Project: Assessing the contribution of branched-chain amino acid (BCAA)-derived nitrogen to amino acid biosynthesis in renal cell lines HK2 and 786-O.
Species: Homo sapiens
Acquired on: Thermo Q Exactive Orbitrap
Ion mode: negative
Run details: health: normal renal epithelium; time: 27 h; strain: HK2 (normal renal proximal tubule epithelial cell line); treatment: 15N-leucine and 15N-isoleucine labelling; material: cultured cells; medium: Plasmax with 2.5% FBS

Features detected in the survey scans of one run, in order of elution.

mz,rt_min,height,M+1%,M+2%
87.045,19.55,9.0e5,-,-
76.970,19.55,1.7e5,-,-
118.918,19.55,8.4e4,-,-
84.009,19.63,4.5e5,-,-
105.936,19.65,4.8e5,-,-
157.123,19.67,8.5e5,-,-
219.166,19.72,5.7e4,-,-
129.092,19.74,3.9e5,-,-
85.029,19.74,1.8e5,-,-
125.900,19.74,1.4e5,-,-
255.900,19.74,6.5e4,-,-
273.882,19.78,5.9e4,-,-
87.045,19.81,8.7e5,-,-
138.019,19.83,5.2e5,-,-
219.142,19.85,5.2e4,-,-
129.092,19.89,3.8e5,-,-
76.970,20.00,1.7e5,-,-
115.003,20.00,6.1e4,-,-
157.123,20.02,8.2e5,-,-
121.029,20.05,6.4e5,-,-
125.900,20.05,1.4e5,-,-
118.009,20.05,1.2e5,-,-
98.024,20.07,2.1e5,-,-
87.045,20.09,8.8e5,-,-
157.123,20.09,8.4e5,-,-
138.019,20.09,5.8e5,-,-
80.917,20.09,1.9e5,-,-
152.926,20.09,6.7e4,-,-
120.972,20.11,3.9e5,-,-
78.919,20.11,1.6e5,-,-
125.900,20.15,1.3e5,-,-
115.003,20.15,8.4e4,-,-
87.045,20.20,8.8e5,-,-
80.917,20.24,2.0e5,-,-
138.019,20.26,5.2e5,-,-
95.980,20.26,2.5e5,-,-
89.024,20.28,2.0e5,-,-
125.900,20.28,1.3e5,-,-
87.045,20.31,8.9e5,-,-
76.970,20.31,1.6e5,-,-
305.873,20.31,5.2e4,-,-
129.092,20.33,3.8e5,-,-
194.951,20.37,5.0e4,-,-
157.123,20.39,8.1e5,-,-
143.915,20.39,2.0e5,-,-
125.900,20.39,1.2e5,-,-
76.970,20.41,1.7e5,-,-
138.019,20.45,5.7e5,-,-
388.833,20.45,6.9e4,-,-
235.904,20.48,6.0e4,-,-
105.936,20.50,4.7e5,-,-
95.980,20.52,2.6e5,-,-
125.900,20.52,1.3e5,-,-
96.960,20.52,9.1e4,-,-
138.019,20.63,5.3e5,-,-
125.900,20.67,1.4e5,-,-
250.947,20.67,5.2e4,-,-
165.019,20.69,2.4e5,-,-
191.019,20.76,1.7e5,-,-
190.918,20.76,9.5e4,-,-
219.164,20.76,6.9e4,-,-
143.915,20.78,2.2e5,-,-
157.123,20.80,8.3e5,-,-
121.029,20.80,6.3e5,-,-
134.961,20.80,2.7e5,-,-
98.024,20.80,2.2e5,-,-
76.970,20.80,1.7e5,-,-
262.144,20.80,7.0e4,-,-
87.045,20.82,9.0e5,-,-
102.056,20.82,1.8e5,-,-
168.960,20.82,1.2e5,-,-
138.019,20.84,5.2e5,-,-
120.972,20.84,4.4e5,-,-
147.030,20.84,5.4e4,-,-
125.900,20.87,1.5e5,-,-
164.939,20.89,1.0e5,-,-
148.961,20.89,6.0e4,-,-
256.890,20.91,1.1e5,-,-
172.970,20.93,1.7e5,-,-
154.959,20.97,7.7e4,-,-
322.861,20.97,5.4e4,-,-
78.919,21.04,1.8e5,-,-
121.029,21.08,6.1e5,-,-
76.970,21.08,1.6e5,-,-
138.019,21.12,5.5e5,-,-
78.919,21.12,1.8e5,-,-
105.936,21.14,6.0e5,-,-
125.900,21.17,1.5e5,-,-
284.267,21.17,5.4e4,-,-
107.934,21.19,3.2e5,-,-
80.917,21.19,2.4e5,-,-
98.024,21.19,2.2e5,-,-
140.919,21.19,1.6e5,-,-
87.045,21.25,9.0e5,-,-
78.919,21.27,2.1e5,-,-
157.123,21.29,8.3e5,-,-
167.851,21.32,4.2e5,-,-
98.024,21.32,2.4e5,-,-
235.121,21.32,9.9e4,-,-
105.936,21.34,8.7e5,-,-
80.917,21.34,2.6e5,-,-
142.917,21.36,1.9e5,-,-
123.902,21.38,6.5e5,-,-
116.934,21.38,5.9e4,-,-
121.029,21.40,6.3e5,-,-
96.969,21.42,9.1e5,-,-
312.913,21.42,7.0e5,-,-
103.999,21.42,6.7e5,-,-
272.882,21.42,6.2e5,-,-
138.019,21.42,6.1e5,-,-
80.011,21.42,5.9e5,-,-
440.859,21.42,5.4e5,-,-
272.921,21.42,5.1e5,-,-
114.934,21.42,4.7e5,-,-
244.905,21.42,4.5e5,-,-
204.912,21.42,4.4e5,-,-
192.911,21.42,3.9e5,-,-
143.915,21.42,3.6e5,-,-
196.902,21.42,3.4e5,-,-
506.830,21.42,3.3e5,-,-
99.925,21.42,3.0e5,-,-
347.885,21.42,3.0e5,-,-
310.877,21.42,2.9e5,-,-
118.926,21.42,2.8e5,-,-
178.933,21.42,2.7e5,-,-
96.988,21.42,2.7e5,-,-
350.869,21.42,2.1e5,-,-
152.035,21.42,2.1e5,-,-
196.935,21.42,2.0e5,-,-
158.943,21.42,1.9e5,-,-
416.841,21.42,1.9e5,-,-
224.915,21.42,1.9e5,-,-
344.876,21.42,1.7e5,-,-
273.882,21.42,1.2e5,-,-
246.929,21.42,1.0e5,-,-
264.907,21.42,9.4e4,-,-
266.928,21.42,8.9e4,-,-
118.951,21.42,8.4e4,-,-
139.975,21.42,8.1e4,-,-
330.879,21.42,7.8e4,-,-
450.840,21.42,7.7e4,-,-
417.854,21.42,7.1e4,-,-
370.871,21.42,6.8e4,-,-
219.166,21.42,6.7e4,-,-
133.014,21.42,6.5e4,-,-
124.001,21.42,6.0e4,-,-
436.843,21.42,5.6e4,-,-
274.879,21.42,5.0e4,-,-
238.888,21.42,4.9e4,-,-
157.123,21.57,8.5e5,-,-
169.849,21.57,7.3e5,-,-
125.900,21.62,2.5e5,-,-
123.902,21.64,7.4e5,-,-
107.934,21.64,5.6e5,-,-
157.123,21.68,8.6e5,-,-
102.056,21.71,1.9e5,-,-
80.917,21.73,2.4e5,-,-
361.863,21.73,5.7e4,-,-
107.934,21.77,5.8e5,-,-
78.919,21.77,2.1e5,-,-
205.159,21.79,2.8e5,17,-
98.024,21.81,2.2e5,-,-
157.123,21.83,8.6e5,-,-
121.029,21.85,6.4e5,-,-
76.970,21.85,1.4e5,-,-
337.905,21.85,5.1e4,-,-
138.019,21.96,5.9e5,-,-
84.009,21.96,4.6e5,-,-
85.029,21.99,1.6e5,-,-
121.029,22.07,6.3e5,-,-
500.813,22.07,1.1e5,-,-
157.123,22.09,9.0e5,-,-
447.832,22.09,5.8e4,-,-
146.965,22.14,7.9e5,-,-
341.868,22.14,7.2e4,-,-
116.928,22.18,5.6e5,-,-
157.123,22.20,8.9e5,-,-
123.902,22.24,7.3e5,-,-
219.166,22.24,7.5e4,-,-
76.970,22.26,1.7e5,-,-
115.003,22.35,7.8e4,-,-
121.029,22.40,6.3e5,-,-
76.970,22.42,1.6e5,-,-
94.993,22.44,4.2e5,-,-
146.965,22.46,8.0e5,-,-
118.918,22.46,1.1e5,-,-
107.934,22.48,6.1e5,-,-
76.970,22.48,1.6e5,-,-
98.024,22.53,2.3e5,-,-
94.992,22.55,3.7e5,-,-
138.019,22.59,6.1e5,-,-
84.009,22.61,4.6e5,-,-
102.056,22.61,1.8e5,-,-
414.845,22.61,7.0e4,-,-
121.029,22.63,6.3e5,-,-
157.123,22.74,8.9e5,-,-
138.019,22.74,6.4e5,-,-
219.163,22.76,7.8e4,-,-
123.902,22.78,6.9e5,-,-
157.123,22.87,8.6e5,-,-
94.993,22.87,3.1e5,-,-
118.918,22.89,1.1e5,-,-
76.970,22.91,1.5e5,-,-
138.019,22.93,5.7e5,-,-
219.206,22.96,4.9e4,-,-
125.900,23.02,2.5e5,-,-
103.999,23.02,1.9e5,-,-
450.841,23.02,5.1e4,-,-
76.970,23.04,1.5e5,-,-
157.123,23.06,8.9e5,-,-
138.019,23.06,6.3e5,-,-
606.778,23.09,4.9e4,-,-
125.900,23.13,2.3e5,-,-
96.969,23.15,3.1e5,-,-
107.934,23.21,5.7e5,-,-
144.975,23.21,4.8e5,-,-
219.163,23.21,8.4e4,-,-
121.029,23.24,6.3e5,-,-
138.019,23.24,5.9e5,-,-
103.999,23.26,2.0e5,-,-
84.009,23.28,4.2e5,-,-
94.993,23.28,2.3e5,-,-
118.918,23.30,6.1e4,-,-
94.993,23.37,2.1e5,-,-
107.934,23.39,5.4e5,-,-
116.928,23.39,2.8e5,-,-
123.902,23.58,7.8e5,-,-
125.900,23.58,2.7e5,-,-
103.999,23.58,2.0e5,-,-
138.019,23.60,5.9e5,-,-
84.009,23.60,4.3e5,-,-
121.029,23.62,6.3e5,-,-
138.019,23.67,6.0e5,-,-
154.947,23.69,4.8e5,-,-
118.918,23.71,6.2e4,-,-
146.965,23.73,6.6e5,-,-
157.123,23.75,9.1e5,-,-
107.934,23.75,6.0e5,-,-
123.902,23.86,7.7e5,-,-
76.970,23.86,1.6e5,-,-
146.965,23.88,7.1e5,-,-
103.999,23.88,2.6e5,-,-
157.123,23.93,8.9e5,-,-
144.975,23.95,4.6e5,-,-
154.947,23.97,4.9e5,-,-
116.928,23.99,2.7e5,-,-
138.019,24.01,6.2e5,-,-
114.936,24.01,2.2e5,-,-
94.993,24.01,1.5e5,-,-
98.024,24.03,2.0e5,-,-
157.123,24.10,8.7e5,-,-
146.965,24.16,6.4e5,-,-
103.999,24.16,2.9e5,-,-
144.975,24.18,4.5e5,-,-
76.970,24.18,1.5e5,-,-
102.056,24.23,2.0e5,-,-
116.928,24.27,2.6e5,-,-
76.970,24.27,1.3e5,-,-
87.045,24.36,8.9e5,-,-
157.123,24.36,8.9e5,-,-
144.975,24.36,4.5e5,-,-
102.056,24.36,1.9e5,-,-
96.969,24.40,2.5e5,-,-
94.993,24.46,1.3e5,-,-
116.928,24.49,2.7e5,-,-
121.029,24.51,6.1e5,-,-
76.970,24.51,1.3e5,-,-
146.965,24.55,6.8e5,-,-
102.056,24.57,1.9e5,-,-
138.019,24.62,6.0e5,-,-
98.024,24.64,2.1e5,-,-
154.947,24.73,4.6e5,-,-
98.024,24.75,2.0e5,-,-
219.208,24.75,5.2e4,-,-
144.975,24.77,4.3e5,-,-
102.056,24.77,1.8e5,-,-
138.019,24.81,6.1e5,-,-
107.934,24.81,5.5e5,-,-
116.928,24.81,2.4e5,-,-
76.970,24.81,1.5e5,-,-
